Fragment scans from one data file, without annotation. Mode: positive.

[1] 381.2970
n,m/z,INTENSITY
1,46.0651,4
2,75.0423,6
3,103.0238,2
4,176.9270,2
5,186.8960,1
6,200.9062,13
7,223.0965,4
8,262.1117,3
9,273.1470,7
10,335.2572,7
11,335.3091,2
12,349.2212,5
13,381.2950,100

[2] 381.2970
n,m/z,INTENSITY
1,64.9749,4
2,90.9728,8
3,100.1113,23
4,135.0459,26
5,148.8282,9
6,228.1088,1
7,230.0201,32
8,250.9724,35
9,263.9964,29
10,277.0639,16
11,334.7343,15
12,335.1972,7
13,349.2394,2
14,361.0317,24
15,381.2921,100

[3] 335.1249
n,m/z,INTENSITY
1,57.0699,30
2,64.9779,11
3,188.9156,17
4,188.9529,1
5,217.9160,15
6,226.9024,5
7,243.2473,4
8,271.0142,15
9,274.9821,10
10,318.0636,7
11,335.1235,100

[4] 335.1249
n,m/z,INTENSITY
1,46.0658,37
2,64.9760,16
3,119.0459,34
4,195.8839,12
5,219.1700,17
6,227.9084,19
7,258.9901,19
8,261.1042,11
9,279.0588,6
10,290.7949,13
11,335.1231,100

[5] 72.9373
n,m/z,INTENSITY
1,43.0376,4
2,44.0496,11
3,45.0155,12
4,45.0337,17
5,46.0653,5
6,55.9350,69
7,56.0502,3
8,57.0563,3
9,72.9372,100

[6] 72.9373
n,m/z,INTENSITY
1,41.0378,3
2,42.0329,7
3,42.9997,6
4,43.0182,12
5,43.0540,6
6,44.0127,9
7,44.0509,44
8,44.0750,3
9,45.0345,10
10,54.0593,2
11,55.9350,61
12,56.1421,3
13,56.2101,2
14,58.0647,23
15,72.9379,100

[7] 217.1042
n,m/z,INTENSITY
1,46.9871,10
2,72.9369,17
3,80.9483,41
4,81.0686,5
5,84.9367,23
6,127.0558,9
7,140.8735,22
8,156.8661,23
9,171.9228,9
10,184.8588,17
11,199.1809,2
12,217.1044,100

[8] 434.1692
n,m/z,INTENSITY
1,71.0855,4
2,100.1123,10
3,163.0611,20
4,207.0659,4
5,220.9336,4
6,237.0793,100
7,238.0821,9
8,385.1176,4

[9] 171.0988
n,m/z,INTENSITY
1,41.0388,96
2,60.0559,100
3,69.0683,8
4,70.9504,57
5,94.9737,45
6,97.9356,40
7,112.9159,21

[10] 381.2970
n,m/z,INTENSITY
1,80.9465,19
2,95.0826,9
3,121.0635,8
4,147.1190,6
5,199.0207,5
6,233.1532,15
7,233.1787,3
8,267.2394,37
9,278.2099,18
10,290.2110,32
11,293.1294,26
12,349.2328,2
13,366.2284,6
14,381.2961,100

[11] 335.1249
n,m/z,INTENSITY
1,90.9765,33
2,152.1067,44
3,179.0585,3
4,183.0004,4
5,196.8750,20
6,236.9093,23
7,247.1682,7
8,258.9973,9
9,271.1624,5
10,303.2306,27
11,335.1249,100

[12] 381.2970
n,m/z,INTENSITY
1,76.0448,20
2,85.0631,12
3,90.9738,17
4,100.1120,31
5,182.0194,12
6,235.1788,18
7,279.1140,8
8,290.9828,10
9,311.9732,14
10,333.0346,2
11,349.8893,3
12,381.2961,100

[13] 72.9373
n,m/z,INTENSITY
1,42.0345,16
2,44.0496,17
3,45.0335,65
4,55.9350,100
5,56.0255,14
6,56.2027,5
7,72.9374,98

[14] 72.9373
n,m/z,INTENSITY
1,41.0384,33
2,42.0330,13
3,43.0490,3
4,44.0500,96
5,45.0340,100
6,55.9348,67
7,56.0503,25
8,72.9369,77

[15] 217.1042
n,m/z,INTENSITY
1,55.9349,37
2,72.9359,3
3,80.9469,24
4,90.9755,18
5,97.1005,35
6,107.0830,28
7,156.8666,56
8,217.1017,100

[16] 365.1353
n,m/z,INTENSITY
1,55.0556,4
2,64.9776,4
3,88.9781,9
4,121.0216,3
5,126.0536,7
6,160.9708,4
7,185.0424,15
8,203.0479,7
9,223.0953,4
10,240.2304,1
11,243.0901,3
12,245.0786,3
13,251.0791,10
14,253.0374,3
15,256.9015,14
16,275.7972,2
17,307.1227,2
18,319.2134,3
19,319.2737,5
20,319.7921,6
21,321.1348,3
22,329.1641,8
23,333.1042,5
24,333.1914,7
25,347.6554,1
26,365.1351,100

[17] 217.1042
n,m/z,INTENSITY
1,55.9331,62
2,59.0532,20
3,59.0723,6
4,72.9341,26
5,80.9451,10
6,84.9379,61
7,84.9721,4
8,108.0464,42
9,108.0745,4
10,127.8604,40
11,146.9737,12
12,155.0662,19
13,156.8685,100
14,157.8672,16
15,167.8524,18

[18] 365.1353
n,m/z,INTENSITY
1,46.0668,8
2,109.0272,2
3,139.0751,15
4,139.1143,1
5,153.1265,2
6,233.1081,5
7,243.0972,7
8,247.1628,1
9,253.0376,10
10,365.1350,100

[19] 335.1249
n,m/z,INTENSITY
1,88.9768,10
2,105.0679,19
3,105.0880,1
4,123.9404,10
5,161.0249,9
6,181.1208,24
7,198.9977,35
8,199.0517,2
9,199.0744,2
10,219.1767,11
11,258.9844,3
12,267.1422,35
13,277.1765,18
14,290.8692,6
15,303.2309,8
16,335.1260,100

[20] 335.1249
n,m/z,INTENSITY
1,90.9773,19
2,161.1365,32
3,161.1746,2
4,169.9749,13
5,198.9924,8
6,199.9813,20
7,214.9123,5
8,219.1659,8
9,258.9827,5
10,290.0749,3
11,299.1954,17
12,303.1889,6
13,303.2274,8
14,305.1135,5
15,335.1238,100

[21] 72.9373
n,m/z,INTENSITY
1,41.0398,25
2,43.0175,5
3,44.0486,22
4,45.0340,69
5,46.0645,8
6,55.0187,19
7,55.9347,100
8,55.9626,3
9,56.0485,4
10,57.0530,12
11,72.9374,67

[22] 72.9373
n,m/z,INTENSITY
1,41.0390,14
2,42.0337,12
3,43.0173,3
4,44.0503,5
5,45.0337,58
6,45.0457,23
7,55.9349,93
8,56.0491,17
9,72.9368,100

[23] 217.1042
n,m/z,INTENSITY
1,55.9352,57
2,80.9436,8
3,84.9371,16
4,84.9595,27
5,85.1072,6
6,107.0937,4
7,129.8796,13
8,132.9744,7
9,155.8629,4
10,156.8672,100
11,159.0447,11
12,171.8562,14
13,171.9800,5
14,172.9527,4
15,184.8637,21
16,184.9534,13
17,199.0100,10
18,217.1026,88

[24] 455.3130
n,m/z,INTENSITY
1,57.0687,2
2,64.9768,4
3,90.9750,6
4,137.8179,2
5,158.9627,3
6,175.0170,1
7,251.8924,1
8,257.2644,4
9,269.0067,1
10,280.8094,2
11,315.1570,5
12,315.1945,1
13,319.0543,7
14,319.7921,3
15,320.7870,2
16,329.1687,1
17,339.1816,1
18,354.8232,2
19,364.7849,6
20,373.1405,3
21,389.2447,8
22,389.3002,1
23,437.7911,2
24,455.3127,100

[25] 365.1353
n,m/z,INTENSITY
1,57.0692,11
2,90.9757,14
3,95.0829,9
4,100.1107,12
5,118.9113,1
6,126.0517,14
7,152.0993,9
8,153.0506,6
9,179.1236,1
10,185.0349,1
11,207.1503,1
12,221.0531,2
13,243.0924,3
14,254.8584,4
15,270.8827,9
16,274.7973,9
17,289.1354,6
18,297.9430,17
19,307.1823,4
20,307.2751,6
21,335.0952,3
22,365.1331,100

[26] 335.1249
n,m/z,INTENSITY
1,64.9776,41
2,149.0236,10
3,155.9706,32
4,156.0094,2
5,162.9042,9
6,175.1477,19
7,181.1196,21
8,199.1489,21
9,236.1360,9
10,258.9919,9
11,292.0920,3
12,303.1877,10
13,335.1268,100

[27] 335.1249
n,m/z,INTENSITY
1,64.9768,27
2,99.9858,10
3,189.0206,19
4,274.1825,8
5,277.1393,6
6,289.0030,13
7,303.1304,5
8,335.1241,100

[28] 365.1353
n,m/z,INTENSITY
1,90.9732,4
2,92.0620,18
3,92.1028,1
4,110.9628,6
5,203.0497,4
6,205.9506,6
7,218.8863,2
8,240.2314,7
9,243.0923,6
10,261.1775,3
11,262.2103,14
12,262.2778,1
13,263.1212,4
14,275.7960,10
15,288.1825,9
16,302.0569,8
17,308.2736,13
18,333.0438,4
19,333.1500,1
20,333.2066,2
21,334.1774,3
22,347.1840,2
23,365.1342,100

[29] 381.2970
n,m/z,INTENSITY
1,64.9748,6
2,81.0701,28
3,81.1030,2
4,90.9754,6
5,102.0894,26
6,102.1104,2
7,113.0582,25
8,134.9998,4
9,163.1461,22
10,163.1737,3
11,167.1049,15
12,240.9865,2
13,257.8608,8
14,281.0526,11
15,283.1114,14
16,340.1952,9
17,381.2943,100

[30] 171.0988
n,m/z,INTENSITY
1,52.9403,58
2,53.9469,38
3,56.9653,100
4,56.9919,3
5,57.9351,46
6,79.9517,72
7,84.9592,20
8,85.0279,92
9,94.9728,16
10,97.9357,90
11,97.9613,4
12,130.0602,24
13,144.0851,27

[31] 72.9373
n,m/z,INTENSITY
1,41.0393,44
2,45.0334,45
3,45.0529,12
4,55.9347,61
5,72.9376,100

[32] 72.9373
n,m/z,INTENSITY
1,41.0384,17
2,43.0180,18
3,43.0296,9
4,44.0497,40
5,44.1535,4
6,44.3244,1
7,45.0341,44
8,55.9346,32
9,58.0404,3
10,71.0672,18
11,72.9370,100

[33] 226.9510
n,m/z,INTENSITY
1,55.0538,4
2,61.0388,3
3,73.0378,9
4,90.9758,100
5,101.0944,7
6,137.0073,11
7,163.0814,3
8,167.0167,21
9,197.0338,4

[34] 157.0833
n,m/z,INTENSITY
1,41.0384,30
2,51.9396,7
3,52.9493,100
4,53.9482,25
5,79.9555,33
6,83.9295,24
7,94.9434,58
8,96.9375,45
9,100.9714,16
10,124.9567,44

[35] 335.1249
n,m/z,INTENSITY
1,90.9762,5
2,108.0425,8
3,123.0425,13
4,188.9156,9
5,218.1125,6
6,221.1861,11
7,243.2581,4
8,258.9901,6
9,275.9649,2
10,279.0594,7
11,305.0165,5
12,335.1269,100

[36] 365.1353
n,m/z,INTENSITY
1,57.0687,4
2,64.9773,2
3,89.0603,7
4,126.0508,5
5,160.9659,1
6,185.0414,1
7,194.1094,1
8,201.1081,7
9,202.1495,3
10,203.0515,11
11,228.8876,5
12,229.9000,5
13,232.0235,4
14,243.0939,16
15,248.0477,3
16,251.2278,5
17,262.2062,8
18,288.3000,2
19,291.1553,4
20,291.8882,8
21,291.9264,1
22,307.2769,6
23,333.1903,5
24,333.2345,3
25,365.1333,100

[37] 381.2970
n,m/z,INTENSITY
1,75.0549,8
2,88.9753,11
3,116.1043,10
4,197.0088,12
5,241.9203,3
6,283.1013,5
7,319.3689,3
8,336.2966,1
9,349.1940,1
10,381.2971,100

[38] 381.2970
n,m/z,INTENSITY
1,88.9761,17
2,89.0034,1
3,90.9771,11
4,146.9092,11
5,152.0658,31
6,157.9924,4
7,176.9193,10
8,203.1035,31
9,203.1624,2
10,223.2038,8
11,268.9674,7
12,323.2209,2
13,381.2970,100

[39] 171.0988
n,m/z,INTENSITY
1,51.9381,15
2,52.9489,100
3,52.9736,4
4,53.9480,12
5,55.0533,16
6,68.9328,40
7,69.0609,26
8,86.9444,57
9,93.9699,45
10,94.9794,98
11,97.9376,55
12,97.9674,4
13,112.0731,23
14,123.9931,24

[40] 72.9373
n,m/z,INTENSITY
1,41.0380,13
2,42.0355,6
3,44.0500,61
4,44.1931,4
5,45.0329,8
6,45.0541,4
7,45.2931,2
8,46.0664,8
9,55.9347,68
10,56.0493,13
11,57.0569,16
12,72.9370,100

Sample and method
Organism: Homo sapiens
Acquired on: 6545 Q-TOF LC/MS
Study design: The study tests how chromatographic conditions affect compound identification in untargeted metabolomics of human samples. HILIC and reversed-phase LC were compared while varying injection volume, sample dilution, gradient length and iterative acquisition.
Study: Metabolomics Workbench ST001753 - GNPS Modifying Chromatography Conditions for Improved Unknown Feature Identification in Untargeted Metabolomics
